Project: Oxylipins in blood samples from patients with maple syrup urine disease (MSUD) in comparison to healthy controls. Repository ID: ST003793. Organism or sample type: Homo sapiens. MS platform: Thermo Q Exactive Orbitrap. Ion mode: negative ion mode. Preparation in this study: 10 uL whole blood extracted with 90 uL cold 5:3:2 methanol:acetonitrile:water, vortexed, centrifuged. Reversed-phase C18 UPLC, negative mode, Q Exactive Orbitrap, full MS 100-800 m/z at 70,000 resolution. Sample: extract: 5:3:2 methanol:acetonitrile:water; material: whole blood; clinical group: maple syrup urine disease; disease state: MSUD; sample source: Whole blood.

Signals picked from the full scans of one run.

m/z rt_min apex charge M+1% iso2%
428.027 0.80 2.0e5 - - -
579.026 0.80 1.9e5 - - -
612.999 0.80 1.7e5 - - -
136.963 0.80 1.6e5 - - -
318.512 0.80 1.2e5 - - -
448.986 0.80 1.1e5 - - -
474.911 0.80 8.1e4 - - -
609.954 0.80 2.5e5 - - -
194.936 0.80 1.8e5 - - -
194.927 0.80 1.3e5 - - -
427.006 0.80 1.2e5 - - -
232.883 0.80 1.0e5 - - -
216.909 0.80 1.0e5 - - -
604.948 0.80 8.5e4 - - -
384.901 0.80 7.4e4 - - -
507.992 0.80 6.1e4 - - -
631.937 0.80 4.9e4 - - -
766.018 0.80 4.7e4 - - -
164.894 0.80 4.5e4 - - -
361.974 0.80 4.3e4 - - -
362.919 0.81 1.6e5 - - -
400.874 0.81 1.2e5 - - -
436.954 0.81 9.3e4 - - -
530.912 0.81 7.3e4 - - -
441.962 0.81 4.4e4 - - -
335.874 0.84 5.8e4 - - -
124.014 0.85 1.9e5 - - -
121.998 0.85 5.5e4 - - -
120.019 0.86 2.9e5 - - -
105.018 0.86 2.4e5 - - -
245.114 0.86 4.6e5 - - -
129.018 0.86 4.5e5 - - -
418.129 0.86 4.4e5 - - -
170.020 0.86 3.7e5 - - -
338.067 0.86 3.7e5 - - -
290.088 0.86 3.5e5 - - -
239.059 0.86 3.3e5 - - -
185.056 0.86 3.3e5 - - -
217.012 0.86 3.1e5 - - -
305.045 0.86 3.1e5 - - -
229.156 0.86 3.0e5 - - -
373.210 0.86 2.9e5 - - -
320.063 0.86 2.9e5 - - -
293.115 0.86 2.8e5 - - -
231.044 0.86 2.8e5 - - -
212.056 0.86 2.8e5 - - -
132.029 0.86 2.7e5 - - -
187.108 0.86 2.7e5 - - -
131.034 0.86 2.7e5 - - -
214.072 0.86 2.6e5 - - -
116.034 0.86 2.5e5 - - -
160.061 0.86 2.5e5 - - -
186.045 0.86 2.2e5 - - -
144.065 0.86 2.0e5 - - -
279.099 0.86 2.0e5 - - -
390.134 0.86 1.8e5 - - -
170.056 0.86 1.7e5 - - -
263.009 0.86 1.7e5 - - -
211.083 0.86 1.7e5 - - -
272.089 0.86 1.7e5 - - -
144.029 0.86 1.6e5 - - -
122.060 0.86 1.6e5 - - -
404.043 0.86 1.6e5 - - -
181.036 0.86 1.5e5 - - -
217.082 0.86 1.5e5 - - -
709.117 0.86 1.4e5 - - -
173.056 0.86 1.3e5 - - -
448.958 0.86 1.3e5 - - -
304.061 0.86 1.3e5 - - -
173.986 0.86 1.0e5 - - -
302.052 0.86 1.0e5 - - -
115.014 0.86 1.0e5 - - -
195.050 0.87 4.5e5 - - -
155.045 0.87 4.4e5 - - -
135.055 0.87 4.3e5 - - -
138.030 0.87 4.0e5 - - -
147.044 0.87 4.0e5 - - -
180.077 0.87 3.9e5 - - -
114.018 0.87 3.7e5 - - -
633.128 0.87 3.7e5 - - -
145.013 0.87 3.7e5 - - -
171.113 0.87 3.4e5 - - -
689.996 0.87 3.4e5 - - -
141.029 0.87 3.2e5 - - -
184.061 0.87 3.1e5 - - -
275.018 0.87 3.1e5 - - -
150.055 0.87 3.1e5 - - -
205.072 0.87 3.1e5 - - -
277.015 0.87 3.1e5 - - -
112.039 0.87 3.0e5 - - -
328.059 0.87 2.9e5 - - -
169.061 0.87 2.8e5 - - -
157.011 0.87 2.8e5 - - -
652.194 0.87 2.6e5 - - -
208.983 0.87 2.6e5 - - -
227.103 0.87 2.4e5 - - -
219.088 0.87 2.4e5 - - -
243.044 0.87 2.3e5 - - -
101.023 0.87 2.3e5 - - -
149.035 0.87 2.3e5 - - -
241.012 0.87 2.2e5 - - -
247.093 0.87 2.2e5 - - -
211.001 0.87 2.2e5 - - -
207.088 0.87 2.2e5 - - -
148.979 0.87 2.1e5 - - -
116.049 0.87 2.0e5 - - -
187.001 0.87 2.0e5 - - -
142.061 0.87 2.0e5 - - -
182.056 0.87 2.0e5 - - -
389.062 0.87 2.0e5 - - -
183.015 0.87 1.9e5 - - -
233.012 0.87 1.9e5 - - -
168.040 0.87 1.8e5 - - -
213.088 0.87 1.8e5 - - -
163.027 0.87 1.8e5 - - -
187.072 0.87 1.8e5 - - -
269.088 0.87 1.8e5 - - -
222.030 0.87 1.8e5 - - -
639.131 0.87 1.8e5 - - -
197.068 0.87 1.7e5 - - -
167.045 0.87 1.7e5 - - -
161.011 0.87 1.6e5 - - -
168.066 0.87 1.6e5 - - -
208.072 0.87 1.6e5 - - -
232.059 0.87 1.5e5 - - -
181.061 0.87 1.5e5 - - -
199.072 0.87 1.5e5 - - -
184.072 0.87 1.5e5 - - -
190.038 0.87 1.5e5 - - -
270.121 0.87 1.5e5 - - -
242.067 0.87 1.5e5 - - -
176.022 0.87 1.4e5 - - -
177.040 0.87 1.4e5 - - -
298.070 0.87 1.3e5 - - -
164.953 0.87 1.3e5 - - -
288.120 0.87 1.2e5 - - -
715.801 0.87 1.2e5 - - -
111.007 0.87 1.2e5 - - -
695.088 0.87 1.1e5 - - -
173.008 0.87 9.5e4 - - -
140.034 0.87 9.1e4 - - -
217.029 0.87 4.1e5 - - -
132.945 0.87 3.3e5 - - -
151.061 0.87 2.9e5 - - -
162.956 0.87 2.3e5 - - -
742.069 0.87 1.5e5 - - -
131.045 0.87 1.4e5 - - -
122.023 0.87 1.2e5 - - -
256.015 0.87 1.2e5 - - -
204.054 0.87 1.2e5 - - -
157.097 0.87 1.1e5 - - -
384.996 0.88 4.1e5 - - -
145.061 0.88 4.0e5 - - -
354.994 0.88 3.8e5 - - -
315.042 0.88 3.7e5 - - -
649.101 0.88 3.4e5 - - -
606.075 0.88 3.2e5 - - -
170.901 0.88 2.7e5 - - -
417.928 0.88 2.7e5 - - -
348.998 0.88 2.7e5 - - -
273.073 0.88 2.3e5 - - -
420.974 0.88 2.2e5 - - -
379.972 0.88 1.9e5 - - -
198.074 0.88 1.7e5 - - -
566.051 0.88 1.6e5 - - -
214.048 0.88 1.5e5 - - -
171.005 0.88 1.3e5 - - -
244.067 0.88 1.2e5 - - -
362.051 0.88 1.2e5 - - -
160.998 0.88 1.1e5 - - -
422.970 0.88 9.3e4 - - -
163.839 0.88 4.3e5 - - -
165.836 0.88 4.0e5 - - -
108.901 0.88 3.5e5 - - -
445.018 0.88 3.0e5 - - -
351.021 0.88 3.0e5 - - -
110.898 0.88 2.9e5 - - -
166.050 0.88 2.8e5 - - -
692.042 0.88 2.6e5 - - -
558.065 0.88 2.6e5 - - -
385.957 0.88 2.5e5 - - -
369.983 0.88 2.4e5 - - -
261.038 0.88 2.3e5 - - -
161.986 0.88 2.3e5 - - -
135.894 0.88 2.1e5 - - -
170.892 0.88 2.0e5 - - -
497.045 0.88 1.9e5 - - -
198.040 0.88 1.5e5 - - -
167.833 0.88 1.5e5 - - -
463.978 0.88 1.3e5 - - -
156.915 0.88 1.3e5 - - -
479.930 0.88 1.3e5 - - -
636.086 0.88 1.3e5 - - -
118.050 0.88 1.3e5 - - -
323.963 0.88 1.1e5 - - -
406.995 0.88 1.1e5 - - -
437.931 0.88 1.1e5 - - -
131.001 0.88 9.4e4 - - -
116.024 0.89 3.4e5 - - -
335.048 0.89 2.8e5 - - -
